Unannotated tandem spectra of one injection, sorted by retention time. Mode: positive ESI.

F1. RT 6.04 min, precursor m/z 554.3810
M/Z = 114.0936, 210.1540, 228.1597, 228.1684, 352.7862, 368.7836, 409.3290, 472.8609, 481.8670, 482.3764
relative abundance = 100, 28, 21, 28, 35, 22, 23, 26, 30, 26

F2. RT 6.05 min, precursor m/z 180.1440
M/Z = 79.0551, 81.0698, 91.0546, 93.0712, 95.0865, 96.0791, 96.0877, 107.0857, 122.0963, 136.1136
relative abundance = 100, 63, 53, 64, 64, 44, 97, 44, 67, 37

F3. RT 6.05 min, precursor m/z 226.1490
M/Z = 69.0710, 77.0385, 79.0549, 81.0707, 83.0886, 91.0551, 93.0715, 95.0866, 107.0876, 121.1018
relative abundance = 36, 34, 100, 65, 41, 47, 73, 85, 64, 45

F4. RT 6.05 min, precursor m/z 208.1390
M/Z = 84.9618, 91.0535, 95.0898, 105.0732, 115.0560, 121.1036, 131.0900, 155.0640, 179.0824, 194.0985
relative abundance = 100, 15, 7, 17, 7, 7, 7, 8, 11, 7

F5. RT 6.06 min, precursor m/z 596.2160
M/Z = 89.0589, 89.0643, 133.0849, 149.0236, 150.0268, 193.0512, 237.0786, 281.1031, 473.1453, 474.1473
relative abundance = 10, 5, 4, 100, 4, 13, 10, 28, 49, 10

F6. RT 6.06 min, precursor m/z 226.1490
M/Z = 67.0577, 79.0569, 81.0706, 83.0850, 91.0556, 93.0709, 95.0842, 95.0905, 107.0851, 196.1142
relative abundance = 42, 53, 100, 52, 71, 90, 31, 59, 64, 49

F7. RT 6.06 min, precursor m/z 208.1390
M/Z = 84.9601, 91.0527, 91.0580, 93.0712, 95.0845, 149.0217, 155.0739, 167.0715, 193.0888, 194.0986
relative abundance = 100, 16, 7, 6, 9, 11, 9, 7, 11, 13

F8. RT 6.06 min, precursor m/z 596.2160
M/Z = 89.0601, 133.0865, 149.0237, 150.0282, 193.0527, 237.0773, 281.1029, 473.1430, 474.1459, 474.1649
relative abundance = 8, 5, 100, 4, 9, 10, 30, 46, 8, 3

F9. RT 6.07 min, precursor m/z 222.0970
M/Z = 165.0700, 166.0788, 191.0731, 206.0978, 207.1048, 208.1078
relative abundance = 7, 4, 5, 22, 100, 11

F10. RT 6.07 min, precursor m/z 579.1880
M/Z = 89.0600, 149.0229, 193.0510, 193.0638, 237.0751, 281.0981, 281.1089, 282.1029, 351.2041, 473.1440
relative abundance = 22, 100, 19, 8, 11, 12, 14, 6, 9, 18

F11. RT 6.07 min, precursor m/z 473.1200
M/Z = 89.0620, 149.0251, 164.1503, 193.0509, 194.0624, 215.1503, 233.1569, 237.0795, 245.1234, 281.1087
relative abundance = 9, 100, 8, 99, 11, 8, 7, 29, 8, 8

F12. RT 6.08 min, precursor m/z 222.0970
M/Z = 165.0692, 166.0726, 179.0860, 191.0719, 192.0865, 206.0983, 207.1050, 208.1075, 208.1195, 220.1136
relative abundance = 5, 4, 3, 6, 4, 20, 100, 7, 4, 4

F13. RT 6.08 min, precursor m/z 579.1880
M/Z = 149.0256, 193.0492, 193.0599, 237.0771, 351.2017, 351.2143, 451.2706, 473.1409, 537.3245, 545.3331
relative abundance = 100, 19, 7, 16, 27, 11, 6, 9, 6, 5

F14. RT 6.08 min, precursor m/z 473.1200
M/Z = 149.0225, 149.0311, 177.0942, 193.0514, 222.1290, 233.1576, 237.0756, 247.2096, 281.0946, 455.1975
relative abundance = 56, 20, 10, 100, 12, 26, 15, 8, 12, 9

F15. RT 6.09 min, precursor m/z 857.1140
M/Z = 159.0893, 159.0976, 169.1337, 176.1071, 197.1311, 328.2244, 329.2367, 656.0010, 656.0281, 780.7305
relative abundance = 12, 12, 21, 9, 21, 100, 11, 9, 9, 11

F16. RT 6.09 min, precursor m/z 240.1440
M/Z = 182.0995, 183.1066, 184.1119, 196.1147, 197.1205, 210.1277, 211.1361, 212.1397, 224.1456, 225.1519
relative abundance = 6, 3, 5, 27, 8, 20, 100, 9, 11, 23

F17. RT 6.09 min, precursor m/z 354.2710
M/Z = 109.1007, 109.1103, 154.1233, 155.1286, 172.1343, 236.2048, 254.2114, 255.2153, 255.2298
relative abundance = 2, 1, 14, 2, 17, 1, 100, 9, 1

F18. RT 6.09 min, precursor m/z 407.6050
M/Z = 100.1131, 114.0924, 196.1669, 196.1761, 210.1515, 213.1947, 326.2870, 331.1544, 367.1808, 367.1920
relative abundance = 18, 100, 9, 17, 19, 10, 11, 14, 20, 10

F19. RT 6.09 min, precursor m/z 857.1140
M/Z = 130.0686, 169.1393, 197.1306, 198.1385, 328.2248, 329.2264, 329.2391, 656.3330, 665.6710, 697.6785
relative abundance = 12, 25, 33, 14, 100, 16, 15, 13, 10, 16

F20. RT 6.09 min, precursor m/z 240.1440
M/Z = 184.1100, 196.1144, 197.1211, 210.1282, 211.1365, 212.1459, 224.1452, 225.1527, 225.1638, 226.1582
relative abundance = 12, 44, 16, 35, 100, 15, 24, 47, 9, 10

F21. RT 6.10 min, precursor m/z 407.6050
M/Z = 100.1133, 114.0922, 155.1276, 182.1583, 196.1701, 213.2025, 220.1892, 267.7311, 309.2550, 367.1795
relative abundance = 12, 100, 9, 20, 23, 12, 11, 7, 11, 16

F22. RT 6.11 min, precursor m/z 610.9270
M/Z = 114.0915, 210.1494, 228.1644, 341.2420, 481.8699, 488.8673, 538.3976, 538.9100, 601.9338, 602.4398
relative abundance = 65, 49, 40, 43, 86, 40, 97, 100, 53, 69

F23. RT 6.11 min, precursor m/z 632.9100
M/Z = 202.1630, 258.2256, 282.1667, 319.2576, 430.3257, 525.8687, 590.3287, 615.3014, 616.3651
relative abundance = 49, 100, 45, 82, 53, 47, 50, 62, 81

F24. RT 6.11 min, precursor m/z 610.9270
M/Z = 114.0934, 228.1597, 341.2412, 425.3208, 453.8349, 454.3293, 538.4103, 538.9050, 601.9388, 602.4425
relative abundance = 69, 43, 41, 35, 35, 37, 100, 71, 32, 63

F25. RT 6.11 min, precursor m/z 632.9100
M/Z = 219.1815, 397.1394, 413.1463, 438.3220, 454.2474, 456.3637, 477.3294, 557.7183, 590.3954
relative abundance = 76, 84, 63, 66, 100, 65, 91, 75, 74

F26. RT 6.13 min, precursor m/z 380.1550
M/Z = 119.0117, 149.0867, 157.0613, 218.1166, 245.1004, 245.1141, 246.1110, 247.1103, 293.0526, 352.1871
relative abundance = 18, 10, 7, 20, 46, 11, 100, 8, 8, 10

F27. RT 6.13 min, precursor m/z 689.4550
M/Z = 255.0706, 470.1252
relative abundance = 100, 89

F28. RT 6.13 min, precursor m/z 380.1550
M/Z = 100.1156, 149.0788, 157.0656, 214.2104, 218.1181, 245.1028, 246.1124, 247.1078, 280.2007, 352.1905
relative abundance = 7, 9, 8, 7, 19, 31, 100, 7, 7, 16

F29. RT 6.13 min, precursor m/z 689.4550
M/Z = 391.1539, 630.4795, 671.3576
relative abundance = 85, 81, 100

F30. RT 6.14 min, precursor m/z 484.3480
M/Z = 100.1138, 166.1241, 265.2265, 266.2130, 267.2134, 283.2384, 284.2243, 301.2523, 448.3571, 466.3625
relative abundance = 11, 13, 16, 100, 10, 52, 44, 11, 7, 13

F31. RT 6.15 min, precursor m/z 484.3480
M/Z = 100.1160, 166.1236, 265.2267, 266.2124, 267.2170, 283.2392, 284.2263, 301.2515, 448.3527, 466.3585
relative abundance = 10, 23, 21, 100, 12, 74, 62, 15, 9, 13

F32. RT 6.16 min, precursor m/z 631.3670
M/Z = 175.1492, 189.1659, 419.3333, 437.3425, 438.3472, 455.3508, 456.3592, 613.3697, 613.3899, 614.3817
relative abundance = 3, 6, 5, 100, 23, 75, 16, 9, 8, 6

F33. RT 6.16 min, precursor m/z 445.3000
M/Z = 114.0921, 182.1561, 196.1706, 209.1622, 210.1492, 268.2144, 313.2872, 322.2634, 326.2825, 445.3033
relative abundance = 100, 13, 19, 14, 13, 16, 18, 14, 14, 26

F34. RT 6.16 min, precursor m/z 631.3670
M/Z = 141.0186, 425.3439, 437.3419, 438.3377, 438.3574, 455.3575, 456.3566, 613.3669, 613.3963, 614.3973
relative abundance = 6, 6, 84, 18, 20, 100, 32, 8, 9, 10

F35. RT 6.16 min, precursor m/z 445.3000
M/Z = 114.0871, 114.0925, 155.1317, 196.1706, 209.1619, 210.1472, 211.1551, 213.1999, 363.1974, 417.8617
relative abundance = 43, 100, 16, 30, 18, 22, 22, 26, 11, 14

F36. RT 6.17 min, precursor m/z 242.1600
M/Z = 172.1133, 184.1181, 185.1204, 198.1291, 199.1385, 212.1453, 213.1517, 214.1550, 227.1668, 228.1720
relative abundance = 3, 2, 2, 10, 6, 8, 100, 11, 14, 3

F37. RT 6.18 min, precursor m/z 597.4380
M/Z = 135.0785, 283.2373, 365.1235, 378.3109, 390.1674, 396.3240, 397.3080, 398.3150, 579.4453, 580.4433
relative abundance = 10, 12, 35, 12, 9, 37, 100, 19, 51, 28

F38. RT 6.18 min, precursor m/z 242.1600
M/Z = 171.1029, 184.1133, 198.1296, 199.1360, 200.1391, 212.1446, 213.1513, 214.1548, 227.1670, 228.1692
relative abundance = 1, 2, 12, 8, 2, 12, 100, 9, 15, 3

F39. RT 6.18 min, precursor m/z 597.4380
M/Z = 279.1054, 365.1213, 373.1539, 396.3252, 397.3032, 397.3191, 398.3110, 579.4517, 580.4279, 580.4571
relative abundance = 17, 61, 19, 68, 100, 76, 27, 65, 29, 20

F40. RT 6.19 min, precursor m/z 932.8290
M/Z = 169.1323, 197.1277, 197.1389, 328.2225, 329.2213, 330.2328, 673.3395, 823.7533, 824.0985, 889.4709
relative abundance = 30, 21, 15, 100, 19, 18, 15, 18, 43, 16

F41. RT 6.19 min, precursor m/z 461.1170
M/Z = 149.0234, 157.0484, 207.0644, 215.0917, 237.0751, 247.0590, 248.0667, 265.1062, 266.1112, 287.0919
relative abundance = 28, 7, 27, 17, 25, 81, 7, 100, 13, 15

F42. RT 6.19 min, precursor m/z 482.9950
M/Z = 114.0908, 114.0980, 196.1669, 210.1468, 220.1855, 264.2001, 310.9203, 326.2771, 340.2611, 378.3110
relative abundance = 100, 28, 21, 26, 24, 25, 20, 20, 18, 21

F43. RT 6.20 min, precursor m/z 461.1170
M/Z = 149.0217, 149.0300, 207.0666, 215.0923, 237.0757, 247.0590, 248.0640, 265.1076, 266.1107, 287.0927
relative abundance = 13, 10, 32, 14, 17, 57, 6, 100, 10, 13

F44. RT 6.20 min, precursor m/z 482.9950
M/Z = 100.1122, 114.0896, 114.0960, 196.1712, 228.1589, 266.2105, 267.7374, 268.2183, 276.7282, 333.2694
relative abundance = 47, 100, 80, 54, 35, 36, 44, 49, 42, 53

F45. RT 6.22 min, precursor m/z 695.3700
M/Z = 159.0983, 176.0828, 241.1094, 529.2684, 544.5526, 564.4199, 623.3853, 628.8420, 655.3059, 686.3875
relative abundance = 64, 88, 70, 75, 71, 75, 67, 71, 100, 73

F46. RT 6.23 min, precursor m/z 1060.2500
M/Z = 199.1080, 557.2944, 624.1587, 702.2326, 850.1972, 1014.4200, 1025.1982, 1025.4084, 1025.8860, 1054.2341
relative abundance = 59, 68, 59, 59, 62, 57, 100, 91, 55, 73

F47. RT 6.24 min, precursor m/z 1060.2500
M/Z = 293.2037, 700.6706, 775.4373, 893.1041, 926.9963, 1013.4791, 1015.3898, 1043.6185, 1046.8187, 1060.2345
relative abundance = 1, 1, 1, 1, 1, 2, 1, 1, 2, 100

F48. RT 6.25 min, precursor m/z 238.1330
M/Z = 81.0697, 109.0710, 123.0808, 180.0809, 181.0878, 182.1040, 194.0964, 222.1238, 222.1327, 223.1367
relative abundance = 9, 6, 11, 100, 18, 5, 12, 7, 11, 50

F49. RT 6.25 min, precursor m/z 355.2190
M/Z = 100.1123, 114.0935, 191.0839, 191.1835, 214.1711, 279.2081, 319.2169, 320.1691, 337.2267, 355.2164
relative abundance = 23, 100, 19, 19, 19, 21, 32, 19, 30, 29

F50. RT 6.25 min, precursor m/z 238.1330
M/Z = 79.0555, 123.0806, 180.0815, 181.0879, 194.0982, 195.1066, 208.1152, 222.1288, 223.1370, 224.1400
relative abundance = 5, 16, 100, 15, 13, 7, 5, 15, 59, 5

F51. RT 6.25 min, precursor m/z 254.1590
M/Z = 181.0662, 196.1169, 210.1299, 211.1338, 212.1447, 224.1447, 225.1446, 238.1606, 239.1653, 239.1750
relative abundance = 10, 15, 35, 24, 11, 100, 12, 16, 57, 15

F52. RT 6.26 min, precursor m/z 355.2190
M/Z = 114.0899, 115.0926, 159.1188, 168.1404, 196.1731, 266.2187, 337.2017, 337.2292, 337.2626, 338.2681
relative abundance = 100, 15, 21, 14, 25, 16, 15, 19, 33, 18

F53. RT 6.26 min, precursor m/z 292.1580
M/Z = 91.0547, 105.0696, 107.0886, 127.0841, 136.1164, 147.0376, 149.1049, 161.0993, 211.0779, 246.2222
relative abundance = 70, 62, 58, 62, 69, 56, 69, 100, 59, 74

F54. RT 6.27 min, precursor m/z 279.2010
M/Z = 77.0415, 95.0843, 97.0699, 107.0859, 109.1036, 135.1157, 173.0575, 201.0477, 202.0519, 221.0863
relative abundance = 2, 2, 4, 3, 2, 2, 3, 100, 10, 3

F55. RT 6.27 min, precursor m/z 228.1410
M/Z = 171.1100, 184.1071, 185.1175, 198.1296, 199.1369, 200.1361, 200.1487, 212.1378, 212.1479, 213.1521
relative abundance = 3, 6, 4, 43, 100, 6, 5, 3, 5, 4

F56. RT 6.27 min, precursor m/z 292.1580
M/Z = 79.0586, 91.0518, 95.0851, 105.0694, 107.0922, 109.1025, 119.0860, 133.0986, 246.1472, 250.1552
relative abundance = 80, 54, 66, 100, 81, 53, 55, 97, 58, 53

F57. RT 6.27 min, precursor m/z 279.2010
M/Z = 119.0864, 121.0983, 133.1092, 135.1198, 162.1012, 165.0229, 173.0507, 201.0461, 202.0524, 202.0616
relative abundance = 2, 2, 2, 2, 2, 2, 3, 100, 9, 5

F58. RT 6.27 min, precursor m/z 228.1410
M/Z = 82.0332, 107.0861, 144.0809, 185.1318, 188.0574, 198.1277, 199.1353, 200.1403, 212.1405, 213.1493
relative abundance = 6, 5, 5, 9, 6, 79, 100, 7, 6, 6

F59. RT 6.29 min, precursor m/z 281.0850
M/Z = 81.0713, 119.0833, 133.1071, 135.1140, 164.1104, 172.1120, 175.0958, 175.1396, 223.1210, 253.0520
relative abundance = 46, 42, 62, 44, 51, 53, 100, 63, 47, 48

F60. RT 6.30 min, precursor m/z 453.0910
M/Z = 149.0238, 189.0574, 207.0671, 247.0558, 247.0652, 248.0643, 265.1097, 266.1113, 305.0989, 306.1050
relative abundance = 63, 3, 45, 25, 8, 3, 43, 7, 100, 11

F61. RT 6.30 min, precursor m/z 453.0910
M/Z = 149.0239, 207.0660, 247.0594, 248.0636, 265.1097, 266.1137, 287.0869, 305.1005, 306.1055, 436.2875
relative abundance = 58, 31, 32, 3, 36, 4, 4, 100, 8, 3

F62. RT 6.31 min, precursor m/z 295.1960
M/Z = 79.0562, 91.0549, 93.0708, 95.0904, 105.0677, 109.1003, 119.0870, 133.0655, 161.0626, 165.1271
relative abundance = 42, 100, 90, 48, 36, 43, 53, 39, 93, 51

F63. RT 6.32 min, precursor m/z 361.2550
M/Z = 151.1210, 179.1181, 180.1216, 197.1275, 197.1408, 198.1319, 261.1978, 279.2067, 280.2135, 321.1756
relative abundance = 1, 40, 4, 33, 5, 2, 6, 100, 15, 2

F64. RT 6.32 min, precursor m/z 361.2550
M/Z = 179.1174, 180.1195, 180.1288, 197.1287, 198.1298, 261.1952, 279.2073, 280.2091
relative abundance = 35, 1, 1, 25, 2, 7, 100, 13

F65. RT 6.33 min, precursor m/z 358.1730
M/Z = 121.0286, 135.0810, 165.0559, 173.0987, 187.1102, 213.0910, 215.1062, 231.1034, 241.0865, 259.0978
relative abundance = 100, 64, 25, 18, 18, 61, 18, 14, 38, 45

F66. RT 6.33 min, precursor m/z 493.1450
M/Z = 149.0278, 189.0519, 189.0601, 207.0662, 208.0687, 229.0690, 230.0737, 265.1074, 266.1131, 353.0103
relative abundance = 2, 2, 1, 17, 1, 10, 1, 100, 10, 1

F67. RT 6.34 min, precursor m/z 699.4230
M/Z = 369.1947, 370.1991, 656.2274, 681.4424
relative abundance = 100, 13, 1, 1

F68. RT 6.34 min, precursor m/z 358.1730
M/Z = 121.0285, 135.0810, 165.0553, 171.0802, 187.1123, 213.0919, 215.1067, 231.1053, 241.0866, 259.0970
relative abundance = 100, 58, 20, 10, 21, 57, 17, 12, 27, 35

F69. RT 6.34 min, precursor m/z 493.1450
M/Z = 149.0245, 189.0562, 207.0666, 229.0711, 265.1077, 266.1136, 435.1276
relative abundance = 4, 2, 13, 14, 100, 9, 1

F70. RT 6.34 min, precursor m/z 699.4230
M/Z = 351.1871, 369.1960, 370.1967, 370.2142, 492.2653, 598.3866, 666.7461, 681.2317, 682.3708, 699.4152
relative abundance = 2, 100, 7, 4, 1, 1, 2, 1, 2, 9

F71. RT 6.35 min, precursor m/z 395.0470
M/Z = 81.0442, 127.0194, 149.0242, 171.0053, 171.0126, 207.0667, 229.0493, 354.1804, 377.2845, 378.2674
relative abundance = 8, 7, 100, 35, 13, 54, 19, 12, 15, 11

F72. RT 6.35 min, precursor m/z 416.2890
M/Z = 100.1134, 109.1031, 159.1227, 201.1633, 201.1712, 202.1699, 229.0514, 271.2058, 317.1006, 334.2426
relative abundance = 23, 17, 23, 100, 38, 20, 25, 31, 15, 21

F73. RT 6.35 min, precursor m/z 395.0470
M/Z = 136.0499, 149.0243, 171.0074, 189.0565, 207.0610, 207.0737, 208.0709, 229.0480, 234.1074, 378.2892
relative abundance = 5, 100, 25, 7, 31, 27, 5, 41, 6, 4

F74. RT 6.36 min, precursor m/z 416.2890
M/Z = 100.1096, 145.0994, 149.0276, 199.1448, 201.1663, 202.1663, 207.0658, 229.0479, 253.2043, 359.0229
relative abundance = 10, 10, 12, 14, 100, 13, 10, 28, 11, 12

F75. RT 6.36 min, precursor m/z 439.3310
M/Z = 107.0860, 121.1002, 123.1172, 149.1351, 161.1328, 177.1643, 189.1644, 203.1804, 231.1749, 421.3471
relative abundance = 24, 28, 32, 76, 25, 24, 73, 34, 25, 100

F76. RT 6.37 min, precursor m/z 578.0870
M/Z = 149.0239, 150.0287, 207.0654, 208.0689, 226.0382, 297.0408, 352.9979, 355.0786, 411.0396, 412.0423
relative abundance = 60, 4, 100, 9, 3, 6, 11, 11, 69, 11

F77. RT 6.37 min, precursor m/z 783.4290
M/Z = 207.0649, 411.0428, 411.0704, 463.1126, 620.8098, 621.3998, 723.2532, 735.3146, 767.1938, 783.4351
relative abundance = 2, 5, 2, 1, 2, 2, 2, 2, 1, 100

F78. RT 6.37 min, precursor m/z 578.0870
M/Z = 149.0236, 207.0654, 208.0723, 297.0377, 352.9912, 353.0039, 355.0807, 356.0806, 411.0400, 412.0452
relative abundance = 56, 100, 12, 4, 8, 3, 20, 3, 70, 9

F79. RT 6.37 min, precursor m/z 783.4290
M/Z = 232.1363, 334.2185, 353.0021, 354.2309, 551.1276, 669.9430, 709.4229, 741.1807, 765.3635, 783.4380
relative abundance = 3, 4, 3, 4, 4, 6, 4, 4, 5, 100

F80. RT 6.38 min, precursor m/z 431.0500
M/Z = 251.0706, 265.0529, 267.0298, 281.0446, 293.0464, 309.0433, 357.0773, 385.0710, 387.0886, 388.0917
relative abundance = 17, 13, 63, 17, 100, 13, 89, 51, 81, 21

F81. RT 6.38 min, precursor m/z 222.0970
M/Z = 165.0694, 166.0766, 179.0933, 191.0738, 192.0818, 206.0980, 207.1049, 208.1086, 220.1133
relative abundance = 4, 5, 3, 4, 4, 18, 100, 7, 4

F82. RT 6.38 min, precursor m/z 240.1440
M/Z = 170.0979, 184.1130, 196.1130, 197.1245, 199.1435, 210.1273, 211.1342, 224.1438, 225.1513, 226.1554
relative abundance = 9, 10, 30, 18, 6, 100, 15, 49, 60, 6

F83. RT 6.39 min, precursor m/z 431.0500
M/Z = 251.0731, 265.0500, 267.0298, 293.0455, 294.0491, 357.0764, 358.0784, 385.0735, 387.0873, 388.0858
relative abundance = 20, 13, 90, 100, 16, 91, 14, 93, 94, 12

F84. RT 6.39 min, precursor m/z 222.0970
M/Z = 91.0553, 165.0708, 166.0804, 179.0856, 191.0741, 192.0817, 206.0978, 207.1047, 208.1070, 208.1219
relative abundance = 4, 7, 6, 4, 5, 6, 20, 100, 10, 3

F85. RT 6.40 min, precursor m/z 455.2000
M/Z = 125.0958, 135.0781, 171.1029, 211.0940, 212.0988, 215.0572, 245.1387, 267.1211, 268.1275, 437.3515
relative abundance = 4, 6, 9, 100, 6, 7, 26, 90, 12, 4

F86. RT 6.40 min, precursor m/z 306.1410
M/Z = 120.0464, 133.0274, 148.0394, 149.0173, 149.0270, 149.0392, 149.0485, 166.0533, 230.1168, 231.1200
relative abundance = 6, 17, 100, 2, 3, 5, 2, 7, 27, 7

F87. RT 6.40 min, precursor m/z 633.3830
M/Z = 421.3458, 439.3571, 440.3605, 457.3662, 488.2541, 497.9182, 604.7934, 633.3749
relative abundance = 1, 100, 25, 3, 1, 2, 1, 3

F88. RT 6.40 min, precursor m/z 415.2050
M/Z = 97.1020, 107.0857, 114.0924, 125.0969, 126.1040, 171.1035, 245.1416, 333.1686, 333.2263, 397.2575
relative abundance = 59, 17, 9, 100, 12, 52, 9, 9, 9, 13

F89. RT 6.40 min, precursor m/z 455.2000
M/Z = 110.0740, 125.0993, 171.1005, 211.0952, 212.1068, 215.0549, 245.1300, 245.1393, 267.1196, 268.1249
relative abundance = 3, 3, 11, 100, 3, 6, 4, 10, 75, 7

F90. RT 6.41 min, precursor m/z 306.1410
M/Z = 92.0492, 120.0452, 133.0266, 133.0343, 148.0392, 149.0234, 149.0455, 166.0495, 230.1178, 230.1281
relative abundance = 2, 7, 11, 6, 100, 4, 4, 5, 36, 13

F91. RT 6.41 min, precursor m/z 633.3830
M/Z = 325.2641, 343.2681, 412.1311, 421.3386, 439.3578, 440.3664, 565.2945, 615.3679, 617.1038, 633.3906
relative abundance = 3, 2, 2, 3, 100, 27, 2, 2, 2, 5

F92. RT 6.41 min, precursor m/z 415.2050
M/Z = 97.1020, 107.0904, 125.0948, 126.1027, 171.0984, 171.1109, 183.1021, 227.1343, 316.1714, 369.1916
relative abundance = 50, 37, 100, 12, 20, 15, 12, 12, 14, 14

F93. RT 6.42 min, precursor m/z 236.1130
M/Z = 176.1084, 205.0909, 206.0966, 206.1049, 220.1107, 220.1216, 221.1220, 222.1246
relative abundance = 4, 4, 5, 4, 10, 7, 100, 11

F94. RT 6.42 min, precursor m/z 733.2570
M/Z = 177.1133, 221.1379, 367.1779, 540.1247, 595.7343, 673.3962, 697.3439, 716.8060, 717.4305, 717.4537
relative abundance = 71, 60, 65, 51, 66, 100, 55, 83, 79, 67

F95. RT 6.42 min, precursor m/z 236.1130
M/Z = 165.0671, 176.1072, 178.0804, 220.1107, 220.1339, 221.1191, 222.1189, 222.1282
relative abundance = 5, 8, 5, 19, 9, 100, 6, 10

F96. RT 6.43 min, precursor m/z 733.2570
M/Z = 89.0623, 99.0469, 133.0854, 176.1132, 195.1333, 209.1668, 249.1323, 275.1981, 550.2150, 717.4269
relative abundance = 31, 33, 49, 31, 32, 36, 35, 49, 42, 100

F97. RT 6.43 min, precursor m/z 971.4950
M/Z = 147.0664, 439.3229, 451.3204, 452.3257, 469.3311, 470.3341, 627.3563, 628.3563, 645.3647, 825.4287
relative abundance = 4, 4, 36, 9, 100, 25, 17, 5, 4, 5

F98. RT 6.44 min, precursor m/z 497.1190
M/Z = 149.0240, 193.0529, 207.0631, 207.0738, 247.0591, 251.0935, 252.0954, 265.1086, 291.0831, 480.2761
relative abundance = 40, 18, 15, 12, 5, 100, 8, 67, 7, 12

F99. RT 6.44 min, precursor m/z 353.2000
M/Z = 91.0593, 93.0688, 120.0479, 123.0876, 137.0672, 151.0795, 171.1045, 236.1971, 253.1737, 282.0586
relative abundance = 67, 82, 80, 50, 97, 100, 78, 50, 86, 84

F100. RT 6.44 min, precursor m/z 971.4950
M/Z = 411.2901, 451.3197, 452.3251, 469.3305, 470.3349, 627.3514, 628.3564, 645.3651, 825.4304, 826.4337
relative abundance = 6, 29, 11, 100, 30, 16, 8, 7, 9, 4

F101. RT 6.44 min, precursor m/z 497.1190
M/Z = 149.0186, 149.0257, 189.0536, 193.0476, 193.0577, 207.0659, 251.0927, 265.1107, 291.0810, 301.2529
relative abundance = 16, 53, 9, 7, 9, 18, 100, 63, 9, 7

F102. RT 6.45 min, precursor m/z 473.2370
M/Z = 216.1364, 217.1395, 234.1515, 237.1600, 259.1400, 309.2964, 341.2176, 359.2320, 360.2241, 360.2408
relative abundance = 70, 4, 6, 5, 19, 7, 24, 100, 11, 16

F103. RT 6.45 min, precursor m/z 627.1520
M/Z = 149.0214, 177.0673, 229.0476, 247.0672, 265.1103, 363.0663, 403.0963, 403.1089, 511.1599, 569.1356
relative abundance = 17, 10, 12, 10, 100, 9, 18, 10, 9, 12

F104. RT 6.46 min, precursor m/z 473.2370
M/Z = 216.1274, 216.1372, 234.1458, 259.1406, 259.1529, 341.2160, 341.2285, 359.2307, 360.2341, 362.7385
relative abundance = 18, 71, 16, 22, 15, 18, 10, 100, 28, 6

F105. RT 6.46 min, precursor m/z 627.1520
M/Z = 149.0213, 149.0334, 155.1215, 207.0671, 229.0490, 265.1074, 341.1078, 363.0728, 403.1034, 586.9012
relative abundance = 35, 18, 17, 51, 20, 100, 18, 22, 43, 14

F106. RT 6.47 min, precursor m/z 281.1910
M/Z = 72.0444, 83.0844, 83.0893, 83.0943, 100.0397, 101.0420, 134.1000, 182.1173, 183.1237, 199.1309
relative abundance = 4, 5, 2, 2, 100, 3, 2, 55, 5, 1

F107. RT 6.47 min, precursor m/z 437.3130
M/Z = 119.0872, 121.1006, 139.1161, 173.1351, 187.1514, 199.1506, 239.1924, 283.2182, 379.2957, 419.3336
relative abundance = 24, 24, 26, 40, 32, 32, 25, 33, 24, 100

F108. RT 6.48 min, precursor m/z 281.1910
M/Z = 72.0444, 82.0318, 83.0856, 83.0915, 100.0398, 101.0450, 181.1312, 181.1389, 182.1190, 183.1202
relative abundance = 6, 1, 3, 2, 100, 3, 1, 1, 57, 4

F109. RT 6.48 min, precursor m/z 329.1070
M/Z = 100.0791, 114.0940, 131.0959, 135.0803, 137.0960, 219.1207, 244.0446, 247.1141, 302.2609, 325.8946
relative abundance = 43, 49, 100, 62, 50, 44, 56, 48, 84, 55

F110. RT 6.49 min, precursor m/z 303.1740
M/Z = 77.0406, 95.0546, 98.1019, 107.0920, 145.1025, 156.1807, 159.1183, 213.1311, 222.1148, 227.1825
relative abundance = 50, 100, 50, 70, 45, 80, 44, 56, 61, 62

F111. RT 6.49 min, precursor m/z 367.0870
M/Z = 114.0986, 249.1356, 254.2071, 254.2188, 268.2171, 268.2282, 279.2035, 282.2441, 296.1811, 296.2549
relative abundance = 64, 37, 48, 54, 55, 55, 58, 100, 34, 30

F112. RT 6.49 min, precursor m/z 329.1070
M/Z = 95.0883, 102.0935, 256.1108, 263.1785, 266.2540, 289.1425, 289.2006, 297.1844, 311.0854, 312.1738
relative abundance = 46, 54, 44, 46, 100, 47, 87, 48, 43, 43

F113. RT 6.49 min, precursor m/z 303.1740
M/Z = 123.9884, 130.0480, 133.1078, 143.0872, 168.0898, 176.1007, 176.1106, 187.0801, 239.1887, 245.1667
relative abundance = 100, 55, 71, 47, 38, 36, 43, 82, 37, 87

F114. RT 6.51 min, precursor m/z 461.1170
M/Z = 149.0264, 189.0537, 189.0662, 197.0425, 207.0671, 237.0768, 265.1077, 266.1132, 403.1003, 403.1145
relative abundance = 3, 2, 1, 2, 22, 1, 100, 9, 1, 1

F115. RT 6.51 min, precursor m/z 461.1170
M/Z = 149.0252, 189.0542, 197.0446, 207.0653, 265.1072, 266.1115
relative abundance = 4, 3, 2, 20, 100, 7

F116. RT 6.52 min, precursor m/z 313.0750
M/Z = 146.8814, 161.0545, 161.0616, 161.0899, 187.0745, 253.1395, 255.0995, 273.1417, 278.2492, 296.2556
relative abundance = 14, 30, 100, 17, 23, 23, 47, 14, 21, 12

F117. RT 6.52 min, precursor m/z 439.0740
M/Z = 95.0889, 149.0254, 149.1332, 175.1469, 189.1687, 193.0507, 203.1822, 207.0638, 265.1064, 421.3640
relative abundance = 35, 75, 40, 30, 34, 37, 38, 74, 100, 56

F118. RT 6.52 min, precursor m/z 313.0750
M/Z = 95.0859, 105.0334, 121.1082, 137.0611, 161.0621, 187.1485, 229.1902, 255.0928, 255.1035, 281.0625
relative abundance = 44, 34, 34, 44, 100, 51, 36, 25, 51, 24

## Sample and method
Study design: Root exudates of about 19 cover crop species were profiled by untapped LC-MS/MS in data-dependent acquisition mode. Each species has about three replicates, alongside pooled QC and blank samples. The design supports comparing exudate profiles between species.
Preparation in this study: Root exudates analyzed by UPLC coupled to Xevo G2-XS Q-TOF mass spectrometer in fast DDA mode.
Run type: pooled QC
Study: CoverCrop RootExudates LCMS/MS DDA
Repository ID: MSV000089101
